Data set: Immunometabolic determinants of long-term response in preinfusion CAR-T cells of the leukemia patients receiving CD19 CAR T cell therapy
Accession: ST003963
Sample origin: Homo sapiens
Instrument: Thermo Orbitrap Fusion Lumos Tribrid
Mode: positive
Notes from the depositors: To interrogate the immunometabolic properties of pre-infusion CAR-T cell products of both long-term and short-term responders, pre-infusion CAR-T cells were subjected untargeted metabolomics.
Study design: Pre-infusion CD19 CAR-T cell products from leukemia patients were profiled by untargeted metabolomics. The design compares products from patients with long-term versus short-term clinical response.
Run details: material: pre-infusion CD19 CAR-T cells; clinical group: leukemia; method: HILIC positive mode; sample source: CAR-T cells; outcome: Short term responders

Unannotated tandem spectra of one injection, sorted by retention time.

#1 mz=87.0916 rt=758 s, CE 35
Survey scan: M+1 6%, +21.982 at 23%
m/z|Intensität (%)
70.065|9
87.092|100

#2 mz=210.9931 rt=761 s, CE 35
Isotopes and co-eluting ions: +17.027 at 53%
m/z|Intensität (%)
79.054|55
83.031|77
95.086|66
109.102|70
119.086|76
151.112|66
162.940|65
193.123|100

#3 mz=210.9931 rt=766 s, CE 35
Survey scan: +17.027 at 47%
m/z|Intensität (%)
71.925|61
81.070|79
95.086|100
109.101|91
119.957|86
124.863|57
141.025|58
182.097|60
191.946|63
202.835|59

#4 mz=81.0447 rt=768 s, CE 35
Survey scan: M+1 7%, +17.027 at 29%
m/z|Intensität (%)
51.046|34
52.018|36
53.039|40
54.034|100
62.089|69
70.980|39
79.054|65
81.045|35

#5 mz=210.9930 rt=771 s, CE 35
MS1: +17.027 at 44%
m/z|Intensität (%)
55.969|71
74.100|68
81.070|71
95.085|72
98.894|68
103.041|63
104.852|61
119.957|100
129.094|63
162.950|60
163.977|74
165.052|63
183.919|62

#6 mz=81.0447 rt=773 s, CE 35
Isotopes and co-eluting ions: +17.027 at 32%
m/z|Intensität (%)
52.906|15
54.034|100
62.089|17
79.054|27
81.045|53

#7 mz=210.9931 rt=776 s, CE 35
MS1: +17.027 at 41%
m/z|Intensität (%)
55.054|62
81.070|59
90.956|59
119.957|100
162.053|53
165.091|68
193.123|81

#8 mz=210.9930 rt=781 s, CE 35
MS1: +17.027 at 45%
m/z|Intensität (%)
81.070|100
95.085|53
119.957|74
123.117|42
151.112|55
163.977|54
164.977|49

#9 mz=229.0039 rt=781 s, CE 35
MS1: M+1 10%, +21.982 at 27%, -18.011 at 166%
m/z|Intensität (%)
57.070|35
60.044|94
81.070|32
95.085|39
109.101|32
127.956|31
145.967|100
146.966|33
163.978|27
164.977|32
187.977|72
187.993|26
188.978|33
205.988|48
206.991|35

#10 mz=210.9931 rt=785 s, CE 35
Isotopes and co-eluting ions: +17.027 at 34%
m/z|Intensität (%)
63.011|43
81.070|52
86.946|50
95.085|100
111.080|47
119.957|45
121.984|36
151.112|52

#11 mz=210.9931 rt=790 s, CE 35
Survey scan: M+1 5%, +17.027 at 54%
m/z|Intensität (%)
61.959|71
69.070|76
123.055|59
151.112|100
163.977|82
186.783|78
193.123|63
205.988|77

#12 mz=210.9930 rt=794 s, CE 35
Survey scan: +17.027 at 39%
m/z|Intensität (%)
54.075|44
67.054|54
81.070|100
109.065|56
109.101|60
119.958|91
127.908|48
145.966|50
151.112|65
152.071|56
163.978|61
183.104|55
205.989|46

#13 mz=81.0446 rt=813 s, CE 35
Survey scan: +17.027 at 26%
m/z|Intensität (%)
53.039|14
54.034|100
62.089|13
79.054|33
81.045|58

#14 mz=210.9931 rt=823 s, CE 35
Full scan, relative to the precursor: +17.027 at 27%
m/z|Intensität (%)
54.002|38
62.968|46
81.070|76
93.070|45
109.065|52
109.101|48
119.086|50
119.957|100
123.080|71
145.967|60
153.054|40
153.091|54
163.977|82
164.978|68
193.170|53
205.988|45

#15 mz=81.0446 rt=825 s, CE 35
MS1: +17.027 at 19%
m/z|Intensität (%)
53.039|62
54.034|100
54.035|33
62.089|33
65.882|31
79.054|96
81.045|64

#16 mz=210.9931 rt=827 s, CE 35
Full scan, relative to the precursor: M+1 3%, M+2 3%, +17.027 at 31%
m/z|Intensität (%)
81.070|93
83.009|41
95.086|94
107.086|57
115.974|41
119.957|100
120.965|51
128.956|52
133.102|51
145.967|77
147.117|58
163.977|64
187.978|47
193.171|59
194.080|47

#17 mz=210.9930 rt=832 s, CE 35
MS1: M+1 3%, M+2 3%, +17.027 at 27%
m/z|Intensität (%)
61.924|27
69.070|32
81.070|31
93.070|38
96.934|29
109.101|34
119.957|100
123.081|30
133.101|43
137.096|28
145.967|46
151.112|50
154.040|29
159.809|29
163.977|42
164.977|31

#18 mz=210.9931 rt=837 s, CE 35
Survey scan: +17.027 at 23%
m/z|Intensität (%)
53.988|34
55.054|50
65.041|38
81.070|63
103.902|35
107.086|46
109.065|40
111.081|44
119.957|66
123.081|38
145.967|63
151.112|86
163.978|100
164.977|33
175.112|42
187.994|36
193.123|39
193.171|56
205.989|46

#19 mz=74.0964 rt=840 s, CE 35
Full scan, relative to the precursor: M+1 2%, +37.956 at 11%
m/z|Intensität (%)
56.050|2
74.096|100

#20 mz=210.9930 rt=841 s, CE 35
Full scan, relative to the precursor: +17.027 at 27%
m/z|Intensität (%)
55.054|75
60.038|46
109.101|84
119.957|100
133.101|44
138.974|46
145.967|91
146.130|52
146.967|66
151.112|81
163.977|61
164.978|49
166.159|55
193.170|50
205.988|51

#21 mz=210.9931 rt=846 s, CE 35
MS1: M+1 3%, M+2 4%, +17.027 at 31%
m/z|Intensität (%)
62.027|28
67.054|31
69.070|30
81.070|52
91.054|29
95.086|45
107.086|51
109.101|26
119.957|100
120.965|27
123.080|38
145.967|42
151.075|29
151.112|55
163.977|40
193.170|61

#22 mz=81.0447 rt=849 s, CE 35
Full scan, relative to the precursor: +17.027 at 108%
m/z|Intensität (%)
53.039|16
54.034|100
79.054|28
81.045|58

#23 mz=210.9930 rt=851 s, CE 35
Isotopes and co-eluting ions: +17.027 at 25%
m/z|Intensität (%)
55.054|41
81.070|83
95.086|57
109.101|50
119.957|94
123.081|53
145.967|56
151.112|100
163.978|53
191.065|45
193.134|41
193.170|58
205.988|54

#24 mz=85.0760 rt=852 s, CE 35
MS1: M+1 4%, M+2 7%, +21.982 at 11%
m/z|Intensität (%)
68.049|47
85.076|100

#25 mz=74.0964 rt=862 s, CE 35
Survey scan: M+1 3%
m/z|Intensität (%)
56.049|1
74.096|100

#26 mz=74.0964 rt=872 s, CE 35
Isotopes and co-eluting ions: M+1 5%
m/z|Intensität (%)
56.049|1
74.096|100

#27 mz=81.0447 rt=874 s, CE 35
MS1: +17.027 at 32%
m/z|Intensität (%)
53.039|11
54.034|100
79.054|20
81.045|52

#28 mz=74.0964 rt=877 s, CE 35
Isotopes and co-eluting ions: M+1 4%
m/z|Intensität (%)
56.050|1
74.096|100

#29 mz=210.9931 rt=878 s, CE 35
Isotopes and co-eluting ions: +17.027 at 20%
m/z|Intensität (%)
55.054|45
67.054|35
73.937|30
81.070|46
93.070|45
95.086|43
107.086|38
109.101|39
119.957|100
120.965|45
123.080|56
127.956|29
133.102|30
145.967|82
151.112|40
160.019|27
163.978|60
169.985|30
175.112|29
187.978|56
193.170|49

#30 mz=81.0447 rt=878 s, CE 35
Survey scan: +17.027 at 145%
m/z|Intensität (%)
51.019|25
54.034|100
79.054|48
81.045|36

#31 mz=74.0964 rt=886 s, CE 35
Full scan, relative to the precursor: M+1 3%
m/z|Intensität (%)
56.049|2
74.096|100

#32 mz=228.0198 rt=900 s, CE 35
m/z|Intensität (%)
63.159|67
146.058|62
187.098|100
